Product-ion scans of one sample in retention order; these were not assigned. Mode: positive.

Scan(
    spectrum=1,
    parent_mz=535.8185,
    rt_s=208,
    masses=np.array([87.044, 89.058, 133.083, 144.074, 166.089, 177.109, 188.103, 210.116, 221.137, 232.130, 254.141, 265.160, 276.154, 519.242, 524.833, 525.333, 525.837, 527.308, 527.810, 528.305, 533.337, 535.812]),
    heights=np.array([10, 73, 100, 10, 15, 46, 38, 29, 15, 19, 41, 9, 25, 14, 20, 21, 11, 75, 48, 18, 16, 69])
)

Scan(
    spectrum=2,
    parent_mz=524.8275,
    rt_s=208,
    masses=np.array([87.041, 89.057, 103.036, 131.070, 133.083, 134.091, 155.098, 164.108, 166.089, 168.105, 177.110, 178.116, 188.098, 199.124, 210.113, 219.120, 221.136, 232.131, 243.147, 265.165, 509.291, 523.275]),
    heights=np.array([7, 75, 5, 11, 100, 6, 13, 6, 22, 5, 59, 6, 7, 12, 8, 8, 24, 15, 10, 9, 5, 35])
)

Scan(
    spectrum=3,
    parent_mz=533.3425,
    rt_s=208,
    masses=np.array([87.040, 89.056, 124.077, 133.083, 144.073, 177.113, 188.101, 193.050, 221.139, 232.126, 261.131, 265.166, 320.179, 516.314, 524.828, 525.335, 527.303, 527.806, 530.267, 531.261, 531.289, 533.338]),
    heights=np.array([22, 45, 13, 100, 11, 60, 28, 15, 30, 11, 10, 15, 12, 11, 36, 24, 58, 37, 14, 15, 25, 14])
)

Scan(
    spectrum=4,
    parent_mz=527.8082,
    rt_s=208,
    masses=np.array([80.051, 87.043, 89.058, 124.077, 133.083, 134.087, 144.074, 155.096, 166.087, 177.109, 188.105, 210.114, 219.119, 221.141, 243.157, 254.138, 265.164, 276.155, 309.191, 342.184, 516.817, 525.277]),
    heights=np.array([14, 17, 64, 12, 100, 14, 27, 11, 24, 48, 18, 23, 8, 24, 12, 19, 17, 10, 10, 8, 13, 14])
)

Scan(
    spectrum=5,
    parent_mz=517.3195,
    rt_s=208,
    masses=np.array([80.052, 89.057, 102.066, 107.068, 109.054, 111.069, 124.079, 131.069, 133.083, 155.095, 175.092, 177.112, 178.111, 180.101, 193.049, 199.124, 221.139, 243.147, 265.166, 309.197, 367.248, 509.796]),
    heights=np.array([16, 69, 16, 5, 5, 10, 7, 12, 100, 26, 11, 56, 7, 6, 10, 9, 24, 7, 6, 6, 5, 7])
)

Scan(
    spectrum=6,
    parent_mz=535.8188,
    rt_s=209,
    masses=np.array([87.041, 89.057, 133.084, 134.086, 155.099, 166.089, 177.111, 188.101, 193.047, 210.113, 221.137, 232.125, 254.139, 265.159, 276.152, 524.826, 525.325, 527.309, 527.808, 528.312, 533.344, 535.823]),
    heights=np.array([11, 100, 97, 10, 17, 20, 66, 18, 12, 12, 32, 12, 22, 13, 11, 29, 12, 44, 27, 14, 10, 26])
)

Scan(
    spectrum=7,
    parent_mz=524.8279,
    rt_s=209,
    masses=np.array([80.052, 87.040, 89.057, 90.060, 103.034, 117.091, 131.069, 133.084, 134.090, 147.070, 155.097, 166.090, 177.109, 188.104, 199.126, 221.136, 243.155, 265.164, 283.178, 516.804, 523.269, 524.826]),
    heights=np.array([20, 17, 100, 12, 22, 25, 14, 89, 16, 13, 25, 21, 73, 17, 34, 52, 10, 25, 11, 13, 40, 31])
)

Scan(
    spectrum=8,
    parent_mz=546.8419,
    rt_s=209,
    masses=np.array([80.054, 89.058, 117.089, 124.077, 131.064, 133.083, 166.089, 168.107, 177.110, 188.102, 196.094, 199.120, 210.113, 221.136, 232.130, 243.147, 254.145, 265.163, 283.168, 327.197, 364.716, 545.289]),
    heights=np.array([7, 94, 9, 10, 7, 100, 10, 8, 63, 27, 7, 6, 19, 27, 13, 14, 13, 21, 8, 6, 9, 78])
)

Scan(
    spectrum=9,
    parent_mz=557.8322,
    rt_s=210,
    masses=np.array([87.045, 89.057, 102.065, 133.084, 144.073, 166.088, 177.111, 188.101, 210.113, 221.139, 232.126, 254.143, 276.150, 538.330, 546.843, 547.342, 549.319, 549.823, 550.333, 555.352, 555.856, 557.830]),
    heights=np.array([9, 57, 9, 74, 10, 29, 60, 25, 19, 15, 19, 21, 8, 16, 41, 41, 77, 46, 10, 24, 21, 100])
)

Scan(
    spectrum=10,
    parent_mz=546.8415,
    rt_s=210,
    masses=np.array([89.058, 102.067, 133.059, 133.083, 144.074, 155.099, 166.089, 177.111, 178.113, 188.097, 199.126, 221.135, 232.133, 243.148, 254.149, 265.165, 283.171, 295.691, 309.195, 526.049, 545.288, 546.849]),
    heights=np.array([90, 9, 8, 100, 10, 8, 17, 36, 9, 9, 14, 25, 8, 16, 9, 10, 9, 10, 8, 8, 68, 9])
)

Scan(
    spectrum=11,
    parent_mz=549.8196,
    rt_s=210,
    masses=np.array([87.042, 89.057, 133.084, 134.087, 144.075, 166.088, 175.093, 177.110, 178.115, 188.102, 210.114, 221.136, 232.129, 252.164, 254.141, 265.163, 276.157, 287.146, 298.165, 303.171, 546.792, 549.821]),
    heights=np.array([18, 100, 95, 10, 9, 20, 10, 52, 8, 18, 23, 47, 15, 11, 11, 12, 7, 8, 11, 6, 8, 13])
)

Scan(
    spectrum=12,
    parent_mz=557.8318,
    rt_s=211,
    masses=np.array([87.041, 89.057, 103.034, 133.084, 144.076, 166.088, 177.109, 188.103, 210.113, 221.136, 232.129, 243.152, 254.140, 538.329, 546.849, 547.345, 549.321, 549.819, 550.325, 555.356, 555.861, 557.832]),
    heights=np.array([13, 80, 13, 94, 28, 41, 69, 17, 23, 23, 25, 14, 20, 16, 26, 34, 76, 41, 18, 29, 21, 100])
)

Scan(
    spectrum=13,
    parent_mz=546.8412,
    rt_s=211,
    masses=np.array([89.057, 102.066, 124.077, 133.062, 133.083, 134.085, 144.075, 159.094, 177.112, 180.102, 188.101, 199.126, 219.118, 221.140, 230.148, 232.126, 254.142, 265.164, 296.188, 538.326, 545.288, 546.837]),
    heights=np.array([95, 13, 8, 8, 90, 9, 10, 8, 100, 8, 26, 22, 8, 33, 8, 7, 14, 22, 9, 12, 52, 10])
)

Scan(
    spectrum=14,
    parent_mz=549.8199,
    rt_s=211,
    masses=np.array([87.041, 89.058, 90.059, 103.037, 107.067, 131.067, 133.063, 133.085, 144.075, 155.095, 166.085, 175.102, 177.112, 188.102, 199.125, 210.117, 221.135, 243.148, 265.164, 309.191, 327.204, 353.215]),
    heights=np.array([20, 93, 9, 17, 9, 9, 9, 100, 26, 13, 15, 8, 31, 26, 15, 24, 17, 16, 15, 10, 9, 11])
)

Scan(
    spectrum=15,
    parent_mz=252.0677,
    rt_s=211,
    masses=np.array([140.015, 149.049, 151.072, 156.074, 159.112, 168.012, 170.003, 171.091, 177.034, 182.025, 182.063, 195.032, 198.011, 200.044, 210.022, 210.055, 211.049, 213.052, 221.070, 223.064, 227.102, 252.064]),
    heights=np.array([4, 5, 6, 5, 6, 4, 4, 7, 5, 9, 5, 4, 5, 8, 5, 100, 8, 5, 7, 7, 5, 26])
)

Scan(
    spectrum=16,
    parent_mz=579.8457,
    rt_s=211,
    masses=np.array([87.043, 89.057, 133.084, 144.074, 166.091, 177.110, 210.115, 221.134, 232.127, 237.077, 254.140, 265.160, 276.151, 568.851, 569.356, 569.861, 571.335, 571.836, 572.339, 577.362, 577.874, 579.845]),
    heights=np.array([13, 78, 100, 20, 18, 59, 16, 27, 25, 13, 27, 14, 21, 50, 55, 13, 52, 56, 20, 23, 21, 74])
)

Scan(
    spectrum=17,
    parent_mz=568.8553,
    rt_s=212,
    masses=np.array([89.057, 102.065, 124.079, 131.066, 133.083, 155.099, 177.109, 188.097, 199.129, 208.134, 210.115, 221.135, 230.153, 232.129, 243.149, 254.141, 265.166, 276.162, 283.174, 560.346, 567.300, 568.856]),
    heights=np.array([95, 7, 18, 12, 100, 8, 49, 21, 18, 9, 13, 19, 8, 12, 18, 13, 14, 12, 8, 12, 54, 19])
)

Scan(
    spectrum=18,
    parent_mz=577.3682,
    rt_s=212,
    masses=np.array([89.057, 133.083, 144.077, 177.111, 188.104, 193.046, 210.115, 221.139, 232.128, 254.141, 265.164, 283.171, 295.690, 483.281, 560.344, 568.855, 569.355, 571.333, 571.830, 575.277, 575.334, 577.370]),
    heights=np.array([65, 100, 15, 64, 11, 26, 16, 18, 35, 24, 11, 11, 27, 12, 12, 41, 25, 50, 24, 12, 16, 52])
)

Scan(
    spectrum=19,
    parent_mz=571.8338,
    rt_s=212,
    masses=np.array([87.044, 89.057, 124.078, 133.084, 134.087, 144.075, 155.096, 166.087, 175.095, 177.109, 178.115, 180.098, 188.106, 199.120, 210.112, 221.138, 232.127, 265.166, 276.153, 560.322, 568.860, 569.363]),
    heights=np.array([9, 98, 6, 100, 8, 16, 8, 22, 10, 50, 9, 6, 16, 9, 13, 16, 18, 11, 6, 7, 7, 10])
)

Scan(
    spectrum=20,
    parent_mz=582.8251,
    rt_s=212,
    masses=np.array([89.057, 133.085, 144.075, 166.089, 177.110, 188.099, 193.046, 210.116, 221.134, 232.129, 237.076, 241.130, 254.139, 276.154, 463.249, 571.339, 571.836, 579.315, 579.846, 580.341, 580.851, 582.825]),
    heights=np.array([50, 33, 12, 22, 18, 21, 12, 8, 8, 20, 16, 7, 14, 8, 6, 26, 19, 9, 44, 38, 18, 100])
)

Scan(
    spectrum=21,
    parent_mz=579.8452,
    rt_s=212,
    masses=np.array([89.057, 133.084, 144.077, 166.089, 177.108, 188.107, 193.047, 210.116, 221.140, 232.128, 254.139, 298.169, 560.340, 568.855, 569.355, 571.333, 571.832, 572.337, 577.367, 577.870, 578.306, 579.845]),
    heights=np.array([57, 62, 19, 13, 34, 10, 13, 9, 15, 11, 21, 10, 12, 36, 23, 47, 33, 15, 25, 25, 9, 100])
)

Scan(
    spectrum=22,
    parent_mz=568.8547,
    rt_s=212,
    masses=np.array([80.053, 89.057, 113.057, 133.083, 153.080, 155.096, 161.117, 166.089, 177.110, 188.098, 199.119, 210.111, 221.134, 232.136, 243.146, 265.163, 295.688, 303.167, 560.345, 560.839, 567.292, 568.852]),
    heights=np.array([8, 100, 7, 73, 6, 14, 7, 20, 38, 9, 11, 16, 31, 9, 16, 12, 7, 7, 12, 10, 26, 16])
)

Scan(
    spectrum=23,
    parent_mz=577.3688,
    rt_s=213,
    masses=np.array([89.057, 133.084, 146.091, 166.090, 177.107, 188.102, 210.118, 221.138, 265.160, 276.160, 342.201, 560.341, 568.860, 569.318, 569.362, 571.330, 571.833, 572.342, 574.296, 575.306, 575.822, 577.369]),
    heights=np.array([100, 95, 18, 16, 30, 19, 27, 24, 24, 19, 19, 16, 76, 16, 57, 43, 70, 16, 22, 27, 21, 45])
)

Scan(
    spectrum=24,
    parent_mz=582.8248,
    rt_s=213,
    masses=np.array([87.040, 89.058, 117.088, 131.066, 133.083, 134.085, 144.075, 166.091, 177.111, 178.111, 210.115, 221.135, 243.150, 254.140, 265.161, 298.164, 571.332, 571.834, 579.846, 580.342, 580.844, 582.822]),
    heights=np.array([12, 55, 12, 11, 75, 12, 22, 15, 38, 12, 12, 31, 19, 12, 10, 15, 45, 19, 71, 11, 22, 100])
)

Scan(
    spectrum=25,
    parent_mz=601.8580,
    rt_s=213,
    masses=np.array([89.058, 133.083, 144.074, 166.091, 177.112, 188.100, 210.117, 232.127, 243.148, 253.036, 254.143, 265.158, 276.155, 287.149, 590.867, 591.370, 593.344, 593.850, 594.347, 599.381, 599.881, 601.859]),
    heights=np.array([37, 98, 10, 19, 33, 26, 15, 18, 12, 11, 26, 10, 10, 10, 40, 14, 66, 46, 27, 30, 23, 100])
)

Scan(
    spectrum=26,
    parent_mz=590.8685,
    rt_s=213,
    masses=np.array([87.041, 89.057, 115.072, 131.067, 133.083, 134.088, 166.089, 177.110, 178.113, 221.141, 232.132, 243.147, 265.165, 295.688, 298.163, 309.184, 353.228, 568.777, 582.299, 582.349, 582.848, 589.304]),
    heights=np.array([12, 100, 7, 11, 78, 13, 8, 27, 10, 14, 17, 7, 13, 9, 7, 7, 9, 7, 7, 14, 13, 28])
)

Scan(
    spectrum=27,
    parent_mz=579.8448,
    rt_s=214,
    masses=np.array([87.041, 89.057, 131.067, 133.083, 134.087, 155.095, 166.085, 177.110, 199.123, 221.136, 232.127, 243.143, 265.169, 276.155, 298.169, 568.855, 571.329, 571.834, 572.332, 577.366, 577.871, 578.319]),
    heights=np.array([15, 100, 13, 79, 11, 11, 14, 56, 33, 26, 15, 14, 11, 17, 11, 24, 12, 11, 12, 13, 12, 14])
)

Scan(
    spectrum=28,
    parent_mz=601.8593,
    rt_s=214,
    masses=np.array([87.041, 89.058, 133.083, 134.086, 144.075, 177.109, 188.101, 210.117, 221.135, 254.139, 265.167, 276.156, 582.351, 590.869, 591.368, 591.872, 593.350, 593.847, 594.350, 599.383, 599.881, 601.860]),
    heights=np.array([10, 33, 40, 9, 6, 30, 7, 16, 12, 14, 9, 8, 9, 23, 16, 7, 35, 21, 7, 33, 17, 100])
)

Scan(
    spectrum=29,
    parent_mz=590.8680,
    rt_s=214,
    masses=np.array([80.052, 89.057, 102.065, 103.036, 124.079, 131.068, 133.083, 155.098, 166.084, 177.111, 178.114, 188.105, 199.125, 210.116, 221.135, 254.150, 309.186, 468.163, 560.852, 587.834, 589.309, 590.863]),
    heights=np.array([13, 65, 11, 7, 13, 8, 100, 12, 12, 37, 10, 11, 19, 21, 30, 7, 19, 9, 7, 15, 40, 12])
)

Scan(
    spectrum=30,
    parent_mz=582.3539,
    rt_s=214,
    masses=np.array([80.052, 87.043, 89.057, 103.036, 111.070, 131.071, 133.083, 134.087, 147.065, 155.095, 164.099, 177.111, 199.126, 219.123, 221.135, 243.150, 265.162, 571.329, 571.839, 579.357, 579.836, 580.354]),
    heights=np.array([11, 15, 89, 13, 9, 17, 100, 11, 9, 10, 9, 71, 36, 9, 42, 20, 15, 10, 9, 14, 15, 25])
)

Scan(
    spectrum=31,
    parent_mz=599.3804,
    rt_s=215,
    masses=np.array([87.041, 89.056, 103.036, 124.080, 131.068, 133.083, 134.085, 144.077, 177.109, 210.115, 221.136, 232.132, 254.136, 265.172, 320.182, 327.207, 353.217, 590.871, 591.373, 591.865, 593.346, 597.308]),
    heights=np.array([12, 81, 16, 20, 13, 100, 15, 17, 58, 13, 29, 23, 12, 10, 12, 12, 17, 54, 24, 17, 56, 13])
)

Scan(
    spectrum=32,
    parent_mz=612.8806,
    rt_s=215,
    masses=np.array([80.052, 89.058, 133.083, 134.087, 155.097, 166.090, 177.109, 188.104, 189.107, 210.114, 221.134, 245.138, 265.162, 353.213, 359.161, 430.328, 468.255, 592.374, 601.338, 610.401, 611.329, 612.887]),
    heights=np.array([14, 60, 100, 13, 22, 41, 45, 32, 13, 25, 32, 18, 13, 28, 17, 14, 29, 16, 21, 13, 62, 27])
)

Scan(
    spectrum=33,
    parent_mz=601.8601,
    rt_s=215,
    masses=np.array([89.057, 102.066, 124.079, 131.068, 133.084, 155.100, 177.109, 178.112, 210.117, 221.138, 232.128, 253.128, 254.139, 265.159, 552.886, 582.359, 590.866, 593.359, 594.355, 599.373, 599.875, 601.853]),
    heights=np.array([44, 14, 14, 14, 100, 20, 60, 8, 9, 33, 13, 9, 11, 24, 8, 9, 20, 12, 10, 13, 11, 31])
)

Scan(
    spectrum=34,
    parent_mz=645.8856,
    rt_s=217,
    masses=np.array([87.042, 89.057, 131.069, 133.085, 153.088, 177.109, 187.095, 188.103, 193.893, 276.155, 496.292, 544.911, 604.396, 634.896, 635.388, 635.904, 637.376, 637.875, 643.355, 643.404, 643.885, 645.888]),
    heights=np.array([14, 57, 17, 41, 11, 75, 10, 9, 9, 15, 16, 11, 11, 18, 21, 26, 36, 37, 20, 57, 21, 100])
)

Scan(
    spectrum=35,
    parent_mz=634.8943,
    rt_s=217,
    masses=np.array([87.041, 89.058, 107.068, 117.088, 133.083, 166.089, 177.111, 188.103, 199.123, 221.132, 222.141, 254.145, 265.162, 276.152, 415.263, 450.194, 508.206, 509.211, 626.871, 631.365, 633.305, 634.898]),
    heights=np.array([27, 68, 15, 15, 100, 14, 35, 12, 11, 20, 13, 30, 22, 11, 12, 11, 19, 20, 15, 12, 39, 17])
)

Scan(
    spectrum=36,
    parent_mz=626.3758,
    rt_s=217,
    masses=np.array([80.053, 87.041, 89.057, 103.071, 133.083, 134.084, 166.086, 175.094, 177.110, 178.111, 199.126, 221.137, 243.150, 285.950, 541.009, 592.325, 615.365, 623.033, 623.330, 623.875, 624.037, 624.381]),
    heights=np.array([9, 13, 53, 6, 72, 6, 7, 7, 42, 8, 8, 25, 16, 6, 7, 6, 7, 100, 9, 41, 26, 28])
)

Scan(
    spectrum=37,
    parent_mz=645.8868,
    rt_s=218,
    masses=np.array([87.039, 89.057, 133.083, 144.071, 146.091, 177.107, 199.123, 201.085, 232.137, 243.154, 255.141, 626.373, 634.888, 635.393, 635.902, 637.367, 637.867, 638.394, 643.412, 643.912, 644.338, 645.889]),
    heights=np.array([18, 94, 84, 17, 15, 64, 31, 12, 28, 16, 12, 13, 18, 20, 22, 33, 35, 14, 56, 41, 15, 100])
)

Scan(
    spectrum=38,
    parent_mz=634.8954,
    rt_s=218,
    masses=np.array([87.043, 89.058, 133.084, 177.111, 188.102, 221.138, 223.149, 232.128, 254.139, 265.162, 295.699, 309.193, 327.194, 414.271, 450.198, 508.207, 509.209, 510.215, 510.243, 633.293, 633.337, 634.902]),
    heights=np.array([14, 94, 100, 70, 52, 26, 13, 17, 20, 28, 23, 16, 14, 13, 22, 18, 30, 15, 13, 39, 33, 36])
)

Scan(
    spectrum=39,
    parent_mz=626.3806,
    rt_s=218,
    masses=np.array([80.051, 89.057, 133.084, 134.087, 146.091, 155.095, 177.111, 219.123, 221.138, 243.148, 265.161, 466.236, 469.252, 479.004, 541.016, 591.319, 615.355, 623.035, 623.340, 623.854, 624.035, 624.372]),
    heights=np.array([13, 39, 71, 14, 11, 33, 65, 9, 34, 22, 13, 13, 8, 8, 20, 15, 12, 100, 11, 14, 30, 24])
)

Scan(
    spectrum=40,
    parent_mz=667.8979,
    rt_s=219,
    masses=np.array([89.058, 90.063, 108.855, 133.084, 164.075, 166.086, 177.111, 193.047, 221.133, 237.072, 243.149, 274.288, 295.215, 630.267, 656.908, 657.920, 659.362, 659.886, 665.417, 665.928, 666.341, 667.893]),
    heights=np.array([39, 13, 9, 46, 10, 9, 27, 11, 22, 26, 10, 11, 13, 10, 23, 12, 15, 13, 62, 23, 11, 100])
)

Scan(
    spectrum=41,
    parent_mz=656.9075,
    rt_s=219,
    masses=np.array([89.057, 90.059, 102.069, 133.084, 177.112, 180.100, 221.138, 233.079, 279.148, 282.196, 283.171, 428.278, 495.669, 504.294, 533.241, 547.356, 644.872, 653.379, 653.928, 655.312, 655.357, 656.902]),
    heights=np.array([78, 13, 12, 100, 61, 12, 72, 14, 14, 12, 12, 11, 11, 14, 13, 17, 24, 15, 17, 20, 43, 23])
)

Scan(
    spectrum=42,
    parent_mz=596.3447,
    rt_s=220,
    masses=np.array([164.069, 180.100, 211.121, 212.127, 225.136, 269.126, 270.136, 271.143, 283.143, 284.146, 285.158, 286.162, 343.164, 344.171, 345.174, 346.175, 468.248, 469.254, 470.262, 593.332, 594.335, 596.349]),
    heights=np.array([4, 2, 5, 3, 4, 2, 3, 4, 3, 2, 17, 4, 60, 100, 30, 5, 17, 15, 9, 95, 48, 5])
)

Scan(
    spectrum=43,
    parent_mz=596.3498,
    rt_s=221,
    masses=np.array([164.069, 180.099, 211.120, 212.127, 225.137, 269.127, 270.133, 271.142, 283.144, 285.158, 286.161, 343.164, 344.170, 345.175, 346.179, 468.248, 469.255, 470.262, 471.265, 593.332, 594.336, 596.350]),
    heights=np.array([3, 2, 7, 3, 4, 2, 3, 4, 3, 17, 4, 55, 100, 34, 5, 14, 12, 13, 4, 95, 42, 7])
)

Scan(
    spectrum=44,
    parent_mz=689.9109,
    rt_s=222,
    masses=np.array([89.058, 133.083, 134.087, 144.077, 177.110, 199.124, 219.175, 221.137, 261.159, 303.171, 343.165, 411.188, 678.910, 679.435, 679.889, 681.411, 681.888, 686.404, 687.453, 687.936, 688.360, 689.915]),
    heights=np.array([62, 49, 16, 18, 21, 18, 13, 13, 12, 12, 13, 13, 13, 14, 12, 34, 23, 16, 46, 36, 12, 100])
)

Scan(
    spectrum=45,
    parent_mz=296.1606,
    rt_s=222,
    masses=np.array([83.082, 110.059, 124.075, 125.081, 126.089, 136.073, 171.132, 185.124, 196.103, 210.116, 211.119, 225.141, 226.152, 252.057, 253.130, 255.085, 261.120, 269.127, 271.141, 283.150, 285.160, 296.160]),
    heights=np.array([40, 25, 100, 70, 94, 17, 17, 18, 25, 17, 59, 36, 18, 21, 24, 26, 16, 55, 39, 50, 59, 28])
)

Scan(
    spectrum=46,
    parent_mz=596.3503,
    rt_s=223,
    masses=np.array([164.070, 166.084, 180.100, 211.121, 212.127, 225.136, 270.133, 271.142, 283.145, 285.159, 286.161, 343.164, 344.171, 345.175, 346.178, 468.249, 469.254, 470.262, 471.267, 593.332, 594.335, 596.352]),
    heights=np.array([4, 2, 3, 6, 4, 4, 2, 4, 2, 19, 4, 64, 99, 44, 8, 16, 12, 17, 4, 100, 42, 10])
)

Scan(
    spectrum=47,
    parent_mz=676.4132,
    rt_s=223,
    masses=np.array([89.056, 133.087, 183.103, 201.111, 221.127, 245.135, 265.163, 289.167, 321.043, 394.194, 408.117, 432.227, 525.294, 555.235, 572.504, 609.323, 615.759, 641.381, 645.356, 659.389, 673.300, 676.411]),
    heights=np.array([38, 16, 11, 69, 12, 18, 14, 17, 11, 11, 14, 14, 18, 11, 12, 13, 12, 37, 12, 23, 16, 100])
)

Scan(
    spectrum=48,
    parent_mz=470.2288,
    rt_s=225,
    masses=np.array([89.058, 133.080, 142.023, 181.090, 197.072, 197.109, 210.118, 213.130, 215.129, 216.130, 278.088, 284.124, 310.143, 327.139, 344.108, 345.142, 346.148, 419.251, 435.265, 453.276, 468.287, 470.229]),
    heights=np.array([7, 10, 8, 4, 5, 6, 9, 4, 21, 8, 5, 7, 4, 5, 4, 100, 16, 4, 5, 7, 5, 49])
)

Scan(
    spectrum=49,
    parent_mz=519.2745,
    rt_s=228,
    masses=np.array([87.042, 89.058, 102.067, 133.084, 144.075, 146.092, 155.100, 177.110, 178.111, 199.125, 216.127, 217.132, 221.137, 238.164, 239.168, 260.160, 331.174, 390.084, 417.147, 446.759, 471.193, 519.274]),
    heights=np.array([2, 17, 3, 16, 2, 7, 5, 11, 3, 6, 2, 2, 3, 2, 3, 2, 2, 3, 2, 2, 2, 100])
)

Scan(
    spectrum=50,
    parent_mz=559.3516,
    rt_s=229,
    masses=np.array([89.057, 125.093, 133.084, 177.109, 197.115, 215.126, 216.128, 217.130, 259.154, 260.153, 303.178, 304.184, 347.206, 391.227, 523.313, 524.311, 525.319, 541.321, 542.323, 543.328, 557.307, 559.350]),
    heights=np.array([6, 4, 6, 3, 4, 100, 7, 2, 18, 2, 10, 4, 5, 3, 20, 4, 2, 24, 6, 3, 4, 21])
)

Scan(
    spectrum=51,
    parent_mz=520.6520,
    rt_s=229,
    masses=np.array([87.041, 89.057, 102.068, 124.079, 131.078, 133.083, 144.077, 146.093, 155.098, 160.896, 168.107, 177.108, 199.125, 265.185, 325.143, 382.655, 384.083, 384.781, 426.074, 427.243, 501.256, 507.271]),
    heights=np.array([16, 49, 46, 20, 16, 100, 18, 13, 43, 15, 20, 91, 32, 13, 12, 15, 14, 14, 12, 15, 12, 12])
)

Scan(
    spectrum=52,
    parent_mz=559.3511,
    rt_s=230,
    masses=np.array([89.057, 125.094, 133.083, 177.109, 197.116, 215.126, 216.131, 221.135, 241.148, 259.151, 303.178, 347.204, 371.215, 479.277, 523.308, 524.324, 541.271, 541.320, 542.328, 557.319, 557.651, 559.348]),
    heights=np.array([7, 5, 7, 4, 4, 100, 10, 3, 3, 20, 14, 4, 2, 3, 17, 7, 2, 25, 8, 2, 3, 16])
)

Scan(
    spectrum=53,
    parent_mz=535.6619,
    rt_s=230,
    masses=np.array([89.058, 117.091, 123.079, 124.080, 125.080, 133.084, 146.086, 152.052, 155.095, 166.087, 177.113, 185.113, 188.103, 221.139, 227.134, 234.905, 415.205, 429.231, 475.244, 483.365, 511.203, 533.254]),
    heights=np.array([40, 15, 23, 59, 14, 82, 11, 13, 13, 12, 75, 22, 26, 13, 11, 15, 11, 11, 22, 15, 11, 100])
)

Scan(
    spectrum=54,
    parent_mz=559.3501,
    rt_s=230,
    masses=np.array([87.042, 89.059, 125.092, 133.083, 177.110, 197.114, 210.119, 215.125, 216.128, 241.141, 259.149, 303.179, 347.199, 479.286, 523.309, 524.322, 541.319, 542.325, 557.266, 557.309, 557.639, 559.357]),
    heights=np.array([7, 10, 3, 19, 6, 9, 6, 100, 18, 4, 14, 14, 6, 5, 19, 8, 12, 6, 4, 7, 3, 16])
)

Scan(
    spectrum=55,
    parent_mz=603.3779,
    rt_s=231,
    masses=np.array([89.056, 133.082, 177.108, 180.097, 197.114, 215.126, 216.130, 217.130, 241.142, 255.147, 259.152, 260.156, 303.178, 347.205, 435.262, 523.312, 567.332, 568.340, 585.348, 586.355, 587.350, 603.379]),
    heights=np.array([8, 11, 3, 2, 2, 100, 11, 2, 2, 3, 12, 4, 12, 5, 2, 2, 10, 5, 18, 9, 2, 20])
)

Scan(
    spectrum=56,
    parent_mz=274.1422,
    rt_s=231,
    masses=np.array([77.034, 84.080, 86.094, 95.082, 109.098, 111.086, 115.051, 123.042, 143.051, 147.041, 152.102, 156.158, 171.041, 189.052, 219.059, 222.872, 245.064, 253.072, 254.242, 255.093, 259.910, 274.140]),
    heights=np.array([3, 3, 5, 4, 4, 4, 8, 13, 4, 8, 7, 4, 9, 40, 3, 3, 3, 4, 4, 3, 3, 100])
)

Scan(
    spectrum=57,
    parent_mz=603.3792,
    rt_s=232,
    masses=np.array([89.058, 125.093, 133.085, 177.107, 189.108, 197.113, 215.126, 216.130, 259.151, 260.157, 303.178, 329.196, 347.203, 391.223, 419.218, 479.292, 567.338, 568.339, 585.348, 586.351, 587.354, 603.379]),
    heights=np.array([8, 3, 10, 2, 2, 5, 100, 11, 15, 5, 12, 2, 3, 3, 2, 2, 11, 5, 20, 6, 2, 24])
)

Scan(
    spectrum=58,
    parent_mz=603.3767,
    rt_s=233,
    masses=np.array([89.059, 125.057, 125.097, 133.085, 177.109, 180.100, 215.126, 216.130, 241.144, 259.153, 260.158, 303.174, 304.180, 345.188, 347.208, 391.228, 480.207, 567.340, 568.342, 585.352, 586.362, 603.376]),
    heights=np.array([9, 2, 2, 12, 3, 4, 100, 11, 3, 9, 4, 9, 3, 2, 7, 3, 2, 11, 2, 17, 4, 14])
)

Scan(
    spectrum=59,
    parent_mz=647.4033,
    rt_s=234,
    masses=np.array([89.057, 125.093, 133.084, 177.111, 189.108, 197.114, 215.126, 216.129, 241.142, 259.152, 260.158, 285.165, 303.179, 347.210, 391.234, 523.304, 611.361, 612.371, 629.372, 630.385, 631.377, 647.406]),
    heights=np.array([12, 3, 10, 4, 3, 6, 100, 12, 4, 19, 4, 2, 15, 6, 3, 3, 15, 4, 18, 5, 2, 24])
)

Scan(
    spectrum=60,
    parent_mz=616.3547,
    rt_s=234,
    masses=np.array([89.058, 102.069, 103.036, 122.067, 133.080, 134.091, 169.125, 177.107, 185.119, 191.116, 215.125, 217.152, 227.926, 232.129, 243.938, 245.936, 279.814, 339.076, 477.979, 549.148, 613.355, 616.356]),
    heights=np.array([14, 14, 24, 14, 24, 16, 16, 44, 21, 15, 66, 16, 16, 23, 17, 29, 13, 16, 16, 13, 13, 100])
)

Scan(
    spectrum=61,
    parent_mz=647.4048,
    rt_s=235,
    masses=np.array([89.058, 125.093, 133.084, 177.114, 197.112, 215.126, 216.130, 241.139, 259.154, 260.159, 303.179, 304.180, 347.205, 348.207, 463.250, 523.307, 611.363, 612.382, 629.376, 630.389, 645.364, 647.406]),
    heights=np.array([10, 4, 10, 3, 5, 100, 20, 6, 13, 5, 10, 3, 8, 4, 3, 2, 10, 4, 16, 6, 2, 32])
)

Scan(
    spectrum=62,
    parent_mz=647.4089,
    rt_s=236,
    masses=np.array([89.057, 125.092, 133.084, 177.110, 186.146, 215.126, 216.130, 259.152, 260.156, 274.115, 285.165, 303.180, 304.182, 347.209, 369.137, 391.231, 435.258, 611.364, 612.368, 629.377, 630.367, 647.402]),
    heights=np.array([10, 4, 14, 4, 3, 100, 19, 19, 5, 3, 3, 16, 4, 9, 4, 3, 6, 9, 4, 17, 4, 11])
)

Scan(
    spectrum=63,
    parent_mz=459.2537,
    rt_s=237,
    masses=np.array([80.051, 88.045, 89.057, 133.083, 146.092, 177.108, 182.059, 197.126, 200.144, 207.960, 295.224, 330.159, 337.120, 383.057, 396.212, 403.260, 442.273, 442.738, 456.263, 457.229, 457.280, 459.252]),
    heights=np.array([6, 8, 22, 13, 11, 10, 6, 7, 6, 6, 9, 8, 6, 5, 6, 5, 10, 8, 5, 9, 6, 100])
)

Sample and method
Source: Homo sapiens
Instrument: maXis
Study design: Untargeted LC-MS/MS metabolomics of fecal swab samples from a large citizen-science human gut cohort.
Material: feces
Clinical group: unhealthy (not otherwise specified)
Extract: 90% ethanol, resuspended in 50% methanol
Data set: AmericanGut3K dataset
Tags: Fecal
Accession: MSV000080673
